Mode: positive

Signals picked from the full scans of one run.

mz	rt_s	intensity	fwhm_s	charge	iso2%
154.996	419	1.7e1	6	-	-
143.968	419	9.1e0	4	-	-
102.014	420	1.4e1	3	-	-
241.886	420	1.1e1	5	-	-
130.017	420	1.0e1	6	-	-
143.964	421	1.2e1	9	-	-
130.011	422	1.8e1	9	-	-
156.968	422	1.1e1	4	-	-
158.006	423	2.6e1	17	-	-
169.981	423	1.7e1	5	-	-
527.157	423	1.5e1	3	-	-
154.993	425	1.9e1	9	-	-
169.986	427	1.3e1	6	-	-
139.991	427	1.9e1	7	-	-
145.935	427	1.4e1	11	-	-
149.140	427	1.1e1	5	-	-
196.150	428	9.8e0	3	-	-
527.165	429	2.9e1	4	-	-
139.026	429	1.0e1	4	-	-
266.075	431	2.1e1	5	-	-
383.162	431	3.4e1	3	-	-
195.140	432	4.1e1	9	-	-
276.212	432	3.8e1	7	-	-
114.972	432	1.2e1	7	-	-
351.223	433	5.1e1	2	-	-
149.136	433	2.1e1	5	-	-
154.996	433	2.0e1	4	-	-
169.983	433	1.4e1	5	-	-
143.970	434	1.4e1	8	-	-
112.018	435	3.7e1	30	-	-
241.891	435	1.4e1	6	-	-
139.991	436	1.5e1	7	-	-
156.976	436	1.2e1	3	-	-
155.000	437	1.3e1	3	-	-
141.963	438	4.3e1	17	-	-
158.006	438	2.9e1	4	-	-
111.987	439	2.7e1	15	-	-
102.012	439	1.0e1	9	-	-
141.966	440	3.6e1	8	-	-
114.975	440	1.8e1	4	-	-
169.985	440	1.7e1	5	-	-
154.995	440	2.2e1	7	-	-
169.979	441	1.7e1	5	-	-
112.957	441	1.3e1	3	-	-
130.014	441	1.3e1	5	-	-
100.510	442	1.4e1	17	-	-
159.972	442	1.4e1	9	-	-
158.009	443	3.1e1	8	-	-
115.965	444	1.6e1	2	-	-
143.045	444	1.1e1	3	-	-
241.890	445	1.6e1	7	-	-
111.521	445	1.2e1	6	-	-
156.977	447	1.8e1	10	-	-
159.972	448	1.3e1	7	-	-
111.985	449	2.4e1	3	-	-
115.970	449	2.2e1	5	-	-
130.013	449	1.2e1	4	-	-
139.991	450	1.6e1	11	-	-
114.973	450	1.5e1	10	-	-
307.091	451	2.2e1	3	-	-
266.065	451	3.0e1	3	-	-
100.510	452	1.9e1	9	-	-
171.996	452	1.8e1	6	-	-
117.965	452	9.8e0	4	-	-
156.970	452	1.8e1	3	-	-
295.236	453	4.6e1	4	-	-
113.014	453	1.1e1	3	-	-
385.174	453	2.3e1	3	-	-
169.986	454	1.3e1	5	-	-
112.520	454	1.1e1	4	-	-
102.013	454	1.0e1	8	-	-
110.023	454	2.1e1	3	-	-
111.522	454	1.7e1	7	-	-
130.014	454	1.3e1	6	-	-
165.130	456	1.9e1	3	-	-
159.966	456	1.3e1	4	-	-
279.096	457	2.6e1	5	-	-
267.068	457	1.1e1	6	-	-
714.409	458	2.4e1	9	-	-
135.120	458	1.1e1	4	-	-
353.235	459	4.4e1	9	-	-
307.094	459	4.3e1	2	-	-
266.068	459	3.8e1	9	-	-
267.074	459	1.5e1	6	-	-
149.137	460	2.6e1	11	-	-
159.118	460	1.1e1	5	-	-
133.107	460	1.1e1	3	-	-
114.971	461	1.6e1	6	-	-
117.964	461	1.2e1	5	-	-
112.958	461	1.1e1	6	-	-
186.964	462	4.7e1	23	-	-
115.967	462	2.4e1	10	-	-
154.995	463	1.8e1	6	-	-
111.522	463	1.3e1	17	-	-
186.960	464	5.3e1	3	-	-
238.071	464	3.7e1	8	-	-
156.970	464	1.6e1	10	-	-
269.090	465	2.3e1	11	-	-
238.075	465	3.9e1	4	-	-
279.100	466	4.6e1	8	-	-
119.088	466	1.2e1	4	-	-
114.977	468	1.3e1	7	-	-
111.986	469	3.1e1	18	-	-
115.967	470	1.9e1	9	-	-
171.999	470	1.7e1	5	-	-
156.979	470	1.4e1	4	-	-
139.993	471	1.7e1	7	-	-
112.960	472	1.2e1	4	-	-
169.983	473	1.7e1	10	-	-
139.990	474	1.6e1	6	-	-
117.937	474	1.0e1	2	-	-
156.973	475	1.3e1	3	-	-
112.963	475	1.4e1	3	-	-
143.961	475	1.1e1	5	-	-
111.986	476	2.7e1	3	-	-
171.996	478	1.4e1	2	-	-
576.146	479	1.1e1	4	-	-
117.964	479	9.5e0	3	-	-
130.009	479	1.6e1	5	-	-
114.975	479	1.2e1	6	-	-
112.966	480	1.7e1	3	-	-
145.934	481	1.7e1	12	-	-
158.007	483	3.0e1	25	-	-
159.971	483	1.8e1	13	-	-
141.965	483	4.2e1	31	-	-
113.019	484	1.0e1	5	-	-
102.019	484	1.7e1	5	-	-
130.014	485	1.5e1	10	-	-
172.000	485	2.0e1	4	-	-
156.970	485	1.7e1	6	-	-
187.964	486	9.3e0	5	-	-
112.961	487	2.7e1	4	-	-
100.508	487	1.5e1	8	-	-
145.939	487	1.7e1	4	-	-
130.014	488	1.8e1	2	-	-
184.992	488	1.5e1	6	-	-
158.007	489	2.7e1	12	-	-
169.985	489	2.1e1	9	-	-
141.969	489	5.0e1	4	-	-
505.234	489	1.8e1	8	-	-
576.166	489	1.5e1	4	-	-
141.963	490	3.9e1	14	-	-
159.970	490	1.9e1	6	-	-
576.156	491	1.7e1	5	-	-
154.997	491	1.9e1	12	-	-
156.976	491	1.3e1	6	-	-
130.009	492	1.5e1	6	-	-
143.962	492	1.2e1	3	-	-
186.959	493	4.7e1	4	-	-
154.993	493	2.4e1	5	-	-
115.970	494	1.8e1	13	-	-
112.963	495	1.4e1	5	-	-
171.996	495	1.4e1	8	-	-
126.959	495	1.1e1	6	-	-
102.019	495	1.0e1	3	-	-
117.963	496	1.0e1	2	-	-
130.013	497	1.3e1	4	-	-
112.522	497	1.0e1	7	-	-
228.201	498	3.9e1	10	-	-
141.965	499	4.6e1	26	-	-
111.523	499	1.6e1	12	-	-
169.983	500	1.9e1	13	-	-
154.996	500	2.5e1	8	-	-
241.892	500	1.8e1	10	-	-
159.968	501	1.5e1	9	-	-
158.009	501	2.6e1	10	-	-
182.985	502	1.2e1	5	-	-
117.964	503	1.2e1	5	-	-
139.991	504	2.1e1	7	-	-
113.017	504	9.6e0	9	-	-
114.975	506	1.4e1	15	-	-
169.984	508	1.6e1	6	-	-
143.046	509	9.1e0	5	-	-
111.525	509	1.8e1	7	-	-
154.998	509	1.5e1	4	-	-
159.973	510	1.9e1	14	-	-
184.997	510	1.4e1	6	-	-
258.892	512	9.1e0	5	-	-
139.991	512	2.6e1	5	-	-
171.999	514	1.4e1	8	-	-
139.994	516	1.7e1	8	-	-
143.961	516	1.6e1	4	-	-
186.962	517	5.3e1	29	-	-
184.992	517	1.2e1	5	-	-
102.018	518	9.1e0	4	-	-
169.980	518	1.8e1	8	-	-
114.977	518	1.2e1	10	-	-
112.518	519	1.3e1	8	-	-
111.987	520	2.0e1	6	-	-
156.977	520	1.8e1	4	-	-
169.987	521	1.9e1	4	-	-
171.997	522	1.7e1	10	-	-
113.018	522	1.0e1	10	-	-
130.013	523	1.7e1	17	-	-
143.969	524	1.2e1	8	-	-
111.521	525	1.5e1	12	-	-
126.967	525	1.0e1	13	-	-
112.964	526	1.5e1	12	-	-
159.971	526	1.4e1	6	-	-
139.992	528	2.2e1	6	-	-
145.935	528	1.7e1	7	-	-
182.995	528	1.4e1	3	-	-
115.968	529	2.3e1	20	-	-
141.963	531	3.9e1	13	-	-
111.985	531	2.6e1	9	-	-
112.518	532	1.0e1	13	-	-
171.999	532	1.0e1	7	-	-
154.991	532	2.4e1	6	-	-
159.972	533	1.1e1	3	-	-
111.988	534	2.6e1	3	-	-
182.977	534	9.1e0	4	-	-
100.511	534	2.4e1	29	-	-
143.968	535	1.7e1	3	-	-
241.897	535	1.2e1	3	-	-
141.967	536	3.8e1	9	-	-
112.521	536	1.2e1	7	-	-
156.968	536	9.4e0	5	-	-
388.190	537	3.3e1	5	-	-
158.004	537	2.3e1	7	-	-
105.070	537	1.7e1	3	-	-
434.249	537	1.2e1	5	-	-
474.249	537	1.2e1	2	-	-
404.214	538	1.3e1	6	-	-
184.990	539	1.6e1	11	-	-
267.135	539	1.3e1	5	-	-
111.522	539	2.0e1	18	-	-
433.244	540	2.8e1	6	-	-
159.969	540	1.7e1	9	-	-
130.013	541	2.0e1	6	-	-
425.149	541	1.3e1	3	-	-
158.009	542	2.5e1	6	-	-
172.000	542	1.5e1	8	-	-
143.967	542	1.3e1	3	-	-
114.973	542	1.1e1	7	-	-
126.970	542	1.0e1	4	-	-
409.169	542	2.4e1	8	-	-
112.958	542	1.6e1	6	-	-
169.984	543	2.2e1	19	-	-
241.892	543	1.6e1	5	-	-
433.247	544	3.3e1	7	-	-
258.894	544	1.2e1	6	-	-
121.069	545	1.4e1	4	-	-
139.993	545	2.2e1	10	-	-
409.164	546	2.4e1	4	-	-
154.990	546	1.6e1	8	-	-
115.965	547	2.2e1	5	-	-
158.005	548	2.1e1	4	-	-
241.889	549	1.3e1	3	-	-
281.109	549	1.0e1	5	-	-
112.522	550	9.1e0	7	-	-
419.236	550	2.7e1	4	-	-
141.965	551	3.7e1	7	-	-
139.993	551	2.4e1	5	-	-
186.963	551	5.3e1	29	-	-
112.965	551	1.2e1	6	-	-
474.261	552	2.1e1	8	-	-
115.971	552	1.8e1	3	-	-
425.141	553	1.3e1	4	-	-
404.205	553	1.4e1	6	-	-
145.936	553	1.4e1	3	-	-
102.012	553	9.4e0	7	-	-
137.991	553	9.3e0	5	-	-
486.103	554	9.1e0	5	-	-
409.168	554	3.5e1	10	-	-
171.997	554	1.5e1	6	-	-
145.928	554	1.2e1	3	-	-
389.190	554	1.1e1	6	-	-
186.965	555	4.8e1	4	-	-
115.967	555	2.0e1	16	-	-
474.249	555	1.7e1	5	-	-
267.133	555	1.6e1	11	-	-
105.073	556	2.9e1	17	-	-
156.971	556	1.6e1	10	-	-
114.971	556	1.2e1	5	-	-
141.000	556	9.7e0	5	-	-
111.986	556	3.0e1	7	-	-
111.521	556	1.6e1	11	-	-
113.017	559	1.5e1	10	-	-
100.509	559	1.9e1	13	-	-
139.990	560	1.9e1	7	-	-
184.987	560	1.5e1	4	-	-
112.519	560	9.1e0	7	-	-
117.964	561	1.2e1	11	-	-
111.989	561	1.7e1	6	-	-
112.964	561	1.4e1	2	-	-
130.016	562	1.7e1	6	-	-
158.008	563	2.6e1	6	-	-
154.993	563	2.0e1	8	-	-
154.997	564	1.9e1	7	-	-
169.982	564	1.5e1	6	-	-
241.891	564	1.7e1	10	-	-
156.971	564	1.7e1	4	-	-
139.994	566	1.7e1	5	-	-
145.932	566	1.2e1	6	-	-
111.986	567	2.3e1	7	-	-
102.016	567	1.4e1	4	-	-
171.998	567	1.3e1	17	-	-
139.991	568	2.4e1	8	-	-
143.966	569	1.8e1	16	-	-
100.512	570	2.1e1	3	-	-
241.892	571	1.6e1	4	-	-
258.893	572	1.1e1	4	-	-
159.969	573	1.3e1	4	-	-
130.015	574	1.2e1	9	-	-
102.019	575	1.1e1	5	-	-
169.988	575	1.6e1	3	-	-
115.971	576	1.7e1	11	-	-
117.959	577	9.5e0	5	-	-
140.965	577	1.1e1	7	-	-
111.986	578	3.3e1	10	-	-
158.010	578	2.5e1	16	-	-
145.937	580	1.5e1	11	-	-
139.992	581	2.7e1	9	-	-
241.891	581	1.5e1	5	-	-
115.967	582	1.8e1	5	-	-
182.978	583	1.8e1	4	-	-
159.972	585	1.4e1	4	-	-
241.895	585	1.4e1	5	-	-
110.020	586	3.9e1	123	-	-
186.964	586	5.0e1	8	-	-
169.983	586	1.8e1	7	-	-
112.518	586	1.6e1	5	-	-
117.962	587	1.1e1	4	-	-
115.967	588	2.2e1	4	-	-
143.962	588	1.8e1	4	-	-
139.993	589	2.7e1	9	-	-
154.996	591	2.0e1	9	-	-
241.890	592	1.9e1	6	-	-
141.965	592	4.4e1	20	-	-
112.959	592	1.9e1	7	-	-
130.014	592	1.5e1	16	-	-
158.006	593	2.1e1	7	-	-
182.980	594	1.3e1	3	-	-
183.081	594	1.0e1	5	-	-
153.989	594	1.2e1	8	-	-
111.986	596	2.4e1	17	-	-
169.987	596	1.8e1	3	-	-
159.971	596	2.1e1	8	-	-
128.956	597	4.7e1	17	-	-
184.991	597	2.3e1	5	-	-
171.998	598	1.2e1	8	-	-
112.964	599	1.3e1	7	-	-
139.993	599	2.1e1	3	-	-
158.012	600	2.0e1	7	-	-
415.228	600	1.5e1	15	-	-
169.984	601	1.7e1	8	-	-
141.965	601	4.2e1	23	-	-
154.992	601	2.0e1	5	-	-
111.522	601	1.9e1	8	-	-
183.090	601	1.1e1	6	-	-
115.968	603	2.5e1	22	-	-
158.007	603	2.4e1	7	-	-
186.965	604	4.5e1	10	-	-
159.973	605	1.4e1	10	-	-
184.991	605	1.9e1	7	-	-
337.246	605	1.6e1	4	-	-
112.963	605	1.3e1	3	-	-
460.276	605	1.3e1	6	-	-
360.317	606	2.6e1	3	-	-
659.370	606	1.8e1	4	-	-
367.146	606	1.7e1	4	2	-
101.072	607	9.1e0	5	-	-
335.263	607	1.0e1	3	-	-
154.995	608	2.0e1	6	-	-
699.362	609	2.1e1	6	-	-
111.986	609	1.8e1	4	-	-
415.214	609	1.8e1	4	-	-
182.970	609	1.6e1	4	-	-
186.965	609	4.4e1	3	-	-
730.293	609	2.6e1	8	1	-
360.320	609	2.1e1	4	-	-
677.385	609	1.1e1	5	-	-
113.018	610	1.7e1	30	-	-
261.232	610	1.6e1	5	-	-
128.955	612	4.1e1	67	-	-
497.314	612	3.2e1	7	-	-
191.184	612	9.9e0	4	-	-
111.989	613	2.6e1	5	-	-
337.239	614	1.8e1	8	-	-
241.893	614	1.5e1	4	-	-
381.267	614	1.4e1	10	-	-
243.897	614	9.1e0	4	-	-
100.510	615	2.4e1	8	-	-
158.011	615	2.0e1	3	-	-
730.294	616	3.1e1	4	-	-
460.273	616	2.1e1	8	1	-
354.281	616	2.0e1	5	-	-
117.961	616	1.2e1	5	-	-
519.331	616	2.9e1	4	-	-
354.277	616	2.6e1	6	-	-
130.013	616	1.6e1	14	-	-
360.317	617	3.6e1	6	-	-
695.411	617	1.8e1	5	-	-
366.155	617	1.3e1	8	-	-
346.304	619	3.9e1	7	-	-
699.359	619	2.9e1	5	-	-
100.013	619	1.1e1	8	-	-
186.962	619	4.1e1	7	-	-
115.970	619	2.6e1	11	-	-
135.118	619	1.4e1	11	-	-
